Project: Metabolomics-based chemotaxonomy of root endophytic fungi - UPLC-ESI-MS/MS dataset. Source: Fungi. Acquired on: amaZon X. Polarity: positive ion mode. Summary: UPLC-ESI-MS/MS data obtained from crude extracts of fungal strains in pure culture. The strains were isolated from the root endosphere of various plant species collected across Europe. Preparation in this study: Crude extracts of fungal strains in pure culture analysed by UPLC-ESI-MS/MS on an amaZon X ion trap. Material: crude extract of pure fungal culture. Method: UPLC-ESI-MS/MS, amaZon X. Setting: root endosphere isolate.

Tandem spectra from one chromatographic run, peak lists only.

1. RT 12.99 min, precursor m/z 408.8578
{195.1041, 17}, {201.1011, 11}, {211.1406, 13}, {227.1145, 13}, {241.1138, 11}, {249.1410, 13}, {265.1486, 23}, {267.1234, 39}, {283.1150, 40}, {284.1335, 100}, {285.1617, 43}, {307.1420, 12}, {351.2437, 18}, {365.2184, 22}, {379.2644, 12}, {389.2171, 20}, {391.2595, 81}, {392.2462, 13}

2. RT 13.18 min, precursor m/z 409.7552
{125.0936, 69}, {171.1613, 26}, {225.1165, 40}, {227.1086, 21}, {249.2055, 50}, {265.1685, 91}, {267.0931, 100}, {268.1384, 19}, {284.2534, 16}, {285.0880, 18}, {309.1365, 26}, {321.1265, 19}, {349.2186, 15}, {353.2280, 60}, {391.1596, 61}, {392.1602, 14}, {392.3826, 18}, {393.2622, 42}

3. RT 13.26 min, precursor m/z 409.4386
{240.1192, 27}, {249.1022, 27}, {255.1583, 26}, {256.0687, 32}, {265.1522, 100}, {267.1764, 80}, {268.1373, 30}, {269.1366, 43}, {281.1990, 34}, {283.1364, 48}, {284.1608, 50}, {321.2111, 25}, {366.2691, 77}, {367.3173, 25}, {390.2676, 31}, {391.2852, 57}, {392.3372, 39}, {393.2692, 29}

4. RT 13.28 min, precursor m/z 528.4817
{253.1721, 32}, {323.2219, 100}, {324.2122, 25}, {327.1696, 22}, {454.3719, 28}, {456.1761, 31}, {457.3824, 48}, {458.1808, 86}, {459.1425, 23}, {466.3156, 33}, {467.3338, 20}, {496.4231, 31}, {498.3619, 22}, {508.2790, 38}, {509.3177, 34}, {510.2998, 61}, {511.3297, 27}, {526.2985, 30}

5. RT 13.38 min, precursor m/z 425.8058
{253.1755, 11}, {255.1405, 48}, {256.1399, 13}, {257.1245, 12}, {283.1611, 58}, {285.1927, 15}, {299.1652, 27}, {301.1397, 22}, {337.2458, 19}, {355.2712, 13}, {363.3360, 17}, {379.2853, 50}, {381.3051, 41}, {383.2768, 14}, {397.3170, 37}, {407.3072, 100}, {408.3238, 40}, {409.2831, 43}

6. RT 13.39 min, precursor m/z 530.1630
{227.1520, 10}, {281.1312, 13}, {295.1708, 15}, {297.2139, 21}, {323.2045, 49}, {324.1988, 12}, {402.1627, 10}, {407.1966, 18}, {420.1593, 20}, {448.2128, 10}, {460.1542, 9}, {486.2165, 12}, {495.3277, 16}, {510.2986, 35}, {511.3102, 14}, {512.3321, 20}, {513.2423, 100}, {514.1544, 16}

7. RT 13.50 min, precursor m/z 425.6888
{197.0761, 14}, {255.1147, 27}, {257.1139, 15}, {267.1562, 37}, {283.0966, 41}, {285.1479, 15}, {309.2015, 19}, {325.2082, 14}, {337.0504, 16}, {363.3047, 16}, {379.2812, 28}, {381.2875, 21}, {383.3238, 18}, {391.2466, 41}, {397.2952, 16}, {407.2888, 100}, {408.3097, 53}, {409.2638, 72}

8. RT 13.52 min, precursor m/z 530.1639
{233.1775, 20}, {251.1321, 100}, {281.1708, 19}, {297.2511, 15}, {305.2450, 16}, {323.1916, 40}, {324.1859, 16}, {407.2728, 17}, {421.2082, 14}, {460.2396, 13}, {486.2959, 13}, {493.2056, 16}, {495.2896, 25}, {510.2286, 58}, {511.2807, 27}, {512.2134, 31}, {512.3532, 15}, {513.2596, 52}

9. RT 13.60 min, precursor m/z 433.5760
{334.2100, 100}, {377.1782, 49}, {407.3870, 2}, {414.3668, 34}, {416.2718, 28}

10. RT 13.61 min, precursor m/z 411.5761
{173.0726, 4}, {175.0842, 5}, {191.1131, 10}, {227.1254, 5}, {229.1238, 10}, {241.1689, 7}, {269.1608, 28}, {270.1894, 4}, {271.1507, 4}, {285.1476, 8}, {287.1802, 8}, {309.1853, 5}, {341.2379, 11}, {342.2388, 4}, {353.2625, 100}, {354.2356, 23}, {393.3079, 15}, {394.3241, 4}

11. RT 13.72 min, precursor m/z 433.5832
{161.0830, 15}, {194.9594, 35}, {205.1471, 14}, {211.1471, 16}, {218.2731, 15}, {254.0841, 19}, {262.1470, 19}, {281.1475, 13}, {304.9592, 13}, {382.3037, 24}, {387.2094, 32}, {395.3826, 27}, {396.3055, 29}, {413.2766, 100}, {413.5041, 15}, {414.3688, 38}, {415.8341, 14}, {417.2508, 16}

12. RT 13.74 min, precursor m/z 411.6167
{173.0391, 8}, {191.0809, 9}, {213.0579, 5}, {227.0899, 9}, {229.1595, 9}, {241.1264, 11}, {267.1534, 5}, {269.1319, 29}, {271.1623, 7}, {283.1767, 7}, {285.1677, 6}, {287.2198, 7}, {295.2150, 6}, {341.2252, 12}, {353.2126, 100}, {354.2534, 26}, {393.2489, 24}, {395.2458, 12}
